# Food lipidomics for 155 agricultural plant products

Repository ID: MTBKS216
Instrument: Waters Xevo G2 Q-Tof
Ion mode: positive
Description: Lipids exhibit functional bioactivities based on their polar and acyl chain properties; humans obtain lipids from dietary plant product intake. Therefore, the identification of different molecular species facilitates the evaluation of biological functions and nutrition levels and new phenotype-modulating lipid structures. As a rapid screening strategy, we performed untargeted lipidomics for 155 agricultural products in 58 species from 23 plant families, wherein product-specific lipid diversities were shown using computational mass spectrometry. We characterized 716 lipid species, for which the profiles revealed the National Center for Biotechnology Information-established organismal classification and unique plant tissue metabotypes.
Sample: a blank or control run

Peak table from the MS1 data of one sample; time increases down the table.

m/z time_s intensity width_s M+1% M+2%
146.121 779 2.7e2 2 - -
149.022 779 1.8e2 2 - -
167.010 780 2.3e2 2 - -
186.045 780 3.7e2 4 - -
183.150 780 1.7e2 2 - -
155.973 780 2.5e2 6 - -
197.002 780 3.2e2 3 - -
144.983 780 3.2e2 3 - -
181.033 781 2.3e2 2 - -
128.106 781 2.6e2 3 - -
279.099 781 1.6e2 2 - -
391.291 782 1.6e2 4 - -
146.978 782 4.1e2 1 - -
114.094 782 1.8e2 2 - -
184.146 782 1.7e2 3 - -
169.138 783 1.8e2 2 - -
200.058 783 3.5e2 6 - -
171.148 784 5.7e2 4 - -
140.000 784 1.9e2 2 - -
196.998 784 4.0e2 2 - -
215.021 784 1.8e2 2 - -
114.092 784 1.7e2 2 - -
200.063 785 2.4e2 3 - -
171.145 785 4.1e2 2 - -
182.986 785 3.0e2 4 - -
169.134 786 4.2e2 2 - -
151.119 787 5.4e2 2 - -
207.161 787 3.5e2 1 - -
155.977 788 2.6e2 2 - -
146.976 788 3.3e2 2 - -
169.133 789 3.1e2 1 - -
182.983 789 3.2e2 7 - -
129.102 789 2.0e2 2 - -
200.057 789 1.7e2 3 - -
251.184 790 2.0e2 2 - -
155.976 791 3.6e2 2 - -
170.128 791 5.0e2 11 - -
200.062 791 3.8e2 1 - -
196.999 792 4.8e2 3 - -
146.980 792 4.0e2 2 - -
